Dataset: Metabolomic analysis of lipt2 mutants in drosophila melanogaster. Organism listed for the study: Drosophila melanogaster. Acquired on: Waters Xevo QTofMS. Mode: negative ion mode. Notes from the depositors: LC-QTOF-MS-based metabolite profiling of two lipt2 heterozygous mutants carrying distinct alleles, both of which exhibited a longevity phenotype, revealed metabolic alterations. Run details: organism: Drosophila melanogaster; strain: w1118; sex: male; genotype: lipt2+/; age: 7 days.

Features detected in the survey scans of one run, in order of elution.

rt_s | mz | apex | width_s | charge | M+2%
6 | 116.972 | 4.1e0 | 5 | - | -
6 | 284.994 | 4.1e0 | 4 | - | -
13 | 142.969 | 1.1e1 | 3 | - | -
15 | 142.020 | 1.4e1 | 6 | - | -
15 | 60.020 | 5.1e0 | 5 | - | -
21 | 128.959 | 1.1e1 | 7 | - | -
21 | 60.016 | 1.0e1 | 11 | - | -
21 | 131.087 | 8.1e0 | 6 | - | -
22 | 514.014 | 1.2e1 | 3 | - | -
27 | 79.957 | 9.1e0 | 4 | - | -
27 | 85.027 | 8.5e0 | 7 | - | -
29 | 563.189 | 1.3e1 | 5 | - | -
29 | 166.043 | 3.0e0 | 7 | - | -
30 | 177.045 | 1.0e1 | 6 | - | -
30 | 228.996 | 1.0e1 | 5 | - | -
30 | 902.311 | 9.1e0 | 4 | - | -
30 | 780.300 | 5.1e0 | 3 | - | -
31 | 742.240 | 1.4e1 | 3 | - | -
31 | 314.029 | 9.0e0 | 4 | - | -
31 | 60.015 | 6.1e0 | 8 | - | -
31 | 126.996 | 1.1e1 | 5 | - | -
31 | 538.165 | 7.1e0 | 6 | - | -
33 | 96.970 | 4.1e0 | 7 | - | -
33 | 647.163 | 2.0e0 | 6 | - | -
35 | 222.018 | 6.4e0 | 10 | - | -
36 | 142.020 | 1.4e1 | 6 | - | -
36 | 182.962 | 3.0e0 | 6 | - | -
37 | 201.028 | 1.3e1 | 5 | - | -
38 | 158.986 | 7.1e0 | 7 | - | -
38 | 187.010 | 5.8e0 | 7 | - | -
39 | 215.039 | 9.1e0 | 5 | - | -
41 | 60.014 | 4.1e0 | 3 | - | -
41 | 203.987 | 4.1e0 | 5 | - | -
42 | 71.008 | 5.1e0 | 13 | - | -
43 | 220.997 | 4.1e0 | 4 | - | -
45 | 240.971 | 1.0e1 | 5 | - | -
45 | 188.971 | 6.1e0 | 7 | - | -
45 | 100.041 | 2.0e0 | 4 | - | -
46 | 215.035 | 1.2e1 | 5 | - | -
46 | 60.015 | 4.1e0 | 4 | - | -
49 | 351.051 | 1.3e1 | 5 | - | -
49 | 208.049 | 6.1e0 | 5 | - | -
51 | 228.051 | 1.0e1 | 5 | - | -
52 | 114.019 | 1.2e1 | 4 | - | -
54 | 287.052 | 1.4e1 | 4 | - | -
54 | 183.999 | 5.1e0 | 6 | - | -
54 | 134.039 | 1.2e1 | 8 | - | -
55 | 303.019 | 9.1e0 | 4 | - | -
56 | 376.100 | 1.1e1 | 9 | - | -
56 | 193.039 | 6.1e0 | 6 | - | -
57 | 178.038 | 1.4e1 | 8 | - | -
57 | 179.049 | 6.1e0 | 7 | - | -
58 | 89.018 | 6.3e0 | 6 | - | -
58 | 242.085 | 4.1e0 | 6 | - | -
59 | 116.926 | 6.1e0 | 10 | - | -
59 | 226.990 | 5.1e0 | 6 | - | -
59 | 234.981 | 3.0e0 | 5 | - | -
60 | 112.985 | 8.1e0 | 6 | - | -
61 | 71.012 | 6.1e0 | 10 | - | -
61 | 432.134 | 1.5e1 | 5 | - | -
62 | 75.007 | 1.5e1 | 5 | - | -
62 | 101.020 | 1.0e1 | 7 | - | -
62 | 105.020 | 6.1e0 | 6 | - | -
62 | 200.319 | 4.1e0 | 3 | - | -
62 | 202.459 | 2.0e0 | 4 | - | -
63 | 87.007 | 1.0e1 | 10 | - | -
64 | 96.020 | 1.1e1 | 3 | - | -
64 | 103.001 | 9.1e0 | 4 | - | -
64 | 334.053 | 8.1e0 | 3 | - | -
67 | 142.021 | 5.0e0 | 8 | - | -
67 | 294.031 | 3.4e0 | 7 | - | -
68 | 114.056 | 3.0e0 | 4 | - | -
68 | 74.939 | 9.3e0 | 10 | - | -
68 | 117.019 | 4.1e0 | 6 | - | -
69 | 102.953 | 3.0e0 | 6 | - | -
69 | 131.045 | 2.3e0 | 4 | - | -
70 | 270.987 | 1.1e1 | 4 | - | -
70 | 85.026 | 6.1e0 | 5 | - | -
70 | 103.004 | 7.1e0 | 6 | - | -
70 | 94.924 | 4.7e0 | 6 | - | -
72 | 135.026 | 1.1e1 | 4 | - | -
72 | 92.927 | 1.0e1 | 5 | - | -
72 | 115.005 | 6.1e0 | 9 | - | -
72 | 57.032 | 3.0e0 | 5 | - | -
72 | 229.907 | 2.0e0 | 6 | - | -
73 | 85.028 | 9.1e0 | 6 | - | -
73 | 154.927 | 2.0e0 | 4 | - | -
74 | 124.006 | 8.6e0 | 7 | - | -
74 | 176.025 | 6.1e0 | 5 | - | -
75 | 146.042 | 8.1e0 | 4 | - | -
76 | 161.006 | 6.9e0 | 6 | - | -
77 | 179.056 | 6.1e0 | 6 | - | -
77 | 292.948 | 2.0e0 | 5 | - | -
78 | 246.046 | 4.1e0 | 6 | - | -
80 | 242.081 | 2.0e0 | 6 | - | -
80 | 142.019 | 8.1e0 | 7 | - | -
82 | 60.014 | 4.1e0 | 8 | - | -
82 | 155.005 | 5.1e0 | 5 | - | -
82 | 183.012 | 3.0e0 | 6 | - | -
85 | 188.969 | 8.1e0 | 5 | - | -
85 | 207.075 | 6.1e0 | 4 | - | -
86 | 300.041 | 1.1e1 | 4 | - | -
87 | 99.002 | 2.0e0 | 8 | - | -
88 | 190.027 | 5.1e0 | 4 | - | -
89 | 105.013 | 5.0e0 | 4 | - | -
89 | 183.013 | 3.0e0 | 6 | - | -
89 | 112.981 | 1.4e1 | 4 | - | -
91 | 182.961 | 4.1e0 | 7 | - | -
92 | 240.965 | 1.5e1 | 7 | - | -
96 | 88.039 | 2.0e0 | 6 | - | -
97 | 231.025 | 1.0e1 | 6 | - | -
97 | 60.015 | 6.1e0 | 3 | - | -
98 | 112.982 | 1.1e1 | 6 | - | -
99 | 116.034 | 3.0e0 | 4 | - | -
100 | 199.035 | 1.0e1 | 4 | - | -
100 | 114.058 | 4.1e0 | 6 | - | -
101 | 116.965 | 2.0e0 | 8 | - | -
103 | 142.975 | 1.3e1 | 17 | - | -
103 | 87.047 | 2.0e0 | 6 | - | -
103 | 142.014 | 5.1e0 | 4 | - | -
103 | 179.054 | 2.0e0 | 8 | - | -
104 | 119.931 | 3.0e0 | 6 | - | -
105 | 174.955 | 2.0e0 | 7 | - | -
107 | 234.981 | 3.0e0 | 3 | - | -
108 | 188.969 | 7.1e0 | 17 | - | -
108 | 101.031 | 3.0e0 | 5 | - | -
109 | 253.073 | 7.1e0 | 8 | - | -
114 | 103.041 | 7.1e0 | 6 | - | -
114 | 244.967 | 6.1e0 | 6 | - | -
115 | 103.036 | 1.3e1 | 4 | - | -
115 | 130.052 | 3.7e0 | 6 | - | -
115 | 114.056 | 5.1e0 | 4 | - | -
117 | 89.028 | 5.1e0 | 7 | - | -
117 | 78.960 | 4.1e0 | 6 | - | -
117 | 246.967 | 2.0e0 | 6 | - | -
117 | 201.035 | 5.1e0 | 5 | - | -
118 | 105.018 | 3.0e0 | 8 | - | -
120 | 60.014 | 5.1e0 | 3 | - | -
123 | 116.930 | 5.1e0 | 4 | - | -
125 | 78.952 | 2.0e0 | 5 | - | -
128 | 142.019 | 9.1e0 | 6 | - | -
130 | 60.020 | 6.0e0 | 8 | - | -
131 | 87.011 | 8.1e0 | 11 | - | -
131 | 128.960 | 7.1e0 | 6 | - | -
131 | 116.973 | 6.1e0 | 6 | - | -
132 | 242.969 | 9.1e0 | 3 | - | -
133 | 218.001 | 7.1e0 | 7 | - | -
134 | 158.994 | 5.1e0 | 10 | - | -
136 | 143.021 | 4.1e0 | 5 | - | -
136 | 112.987 | 1.4e1 | 6 | - | -
137 | 96.966 | 8.6e0 | 5 | - | -
138 | 140.011 | 3.0e0 | 7 | - | -
139 | 188.968 | 7.1e0 | 5 | - | -
142 | 60.019 | 5.1e0 | 6 | - | -
142 | 360.973 | 2.0e0 | 6 | - | -
144 | 188.974 | 8.1e0 | 8 | - | -
145 | 96.962 | 7.1e0 | 6 | - | -
146 | 128.959 | 5.1e0 | 4 | - | -
146 | 89.023 | 4.1e0 | 3 | - | -
147 | 114.050 | 3.0e0 | 8 | - | -
147 | 96.967 | 7.1e0 | 13 | - | -
148 | 244.965 | 6.4e0 | 6 | - | -
151 | 240.969 | 1.3e1 | 10 | - | -
152 | 218.003 | 6.1e0 | 4 | - | -
153 | 172.832 | 3.0e0 | 7 | - | -
155 | 142.973 | 1.4e1 | 10 | - | -
155 | 242.963 | 6.1e0 | 5 | - | -
157 | 142.022 | 5.1e0 | 7 | - | -
157 | 299.005 | 5.1e0 | 5 | - | -
161 | 142.016 | 1.2e1 | 13 | - | -
161 | 128.960 | 8.1e0 | 13 | - | -
165 | 299.002 | 5.5e0 | 8 | - | -
166 | 312.100 | 8.1e0 | 7 | - | -
167 | 326.118 | 1.3e1 | 6 | - | -
167 | 60.015 | 4.1e0 | 4 | - | -
169 | 215.052 | 1.0e1 | 3 | - | -
171 | 218.009 | 6.1e0 | 8 | - | -
171 | 155.006 | 2.0e0 | 5 | - | -
171 | 184.957 | 4.1e0 | 4 | - | -
175 | 203.078 | 1.5e1 | 6 | - | -
175 | 158.059 | 1.2e1 | 6 | - | -
176 | 218.001 | 9.1e0 | 6 | - | -
177 | 158.992 | 5.1e0 | 8 | - | -
177 | 121.026 | 2.0e0 | 7 | - | -
178 | 142.974 | 1.4e1 | 21 | - | -
178 | 91.003 | 4.1e0 | 4 | - | -
178 | 87.008 | 2.0e0 | 9 | - | -
180 | 128.007 | 3.0e0 | 2 | - | -
180 | 142.018 | 9.1e0 | 13 | - | -
181 | 116.930 | 5.1e0 | 4 | - | -
183 | 242.972 | 9.0e0 | 6 | - | -
185 | 87.043 | 4.1e0 | 6 | - | -
185 | 143.026 | 4.1e0 | 6 | - | -
185 | 184.957 | 3.0e0 | 8 | - | -
187 | 89.027 | 7.1e0 | 10 | - | -
192 | 78.961 | 4.1e0 | 8 | - | -
192 | 298.999 | 4.1e0 | 5 | - | -
194 | 142.015 | 1.4e1 | 8 | - | -
196 | 89.026 | 1.1e1 | 7 | - | -
196 | 91.003 | 3.0e0 | 4 | - | -
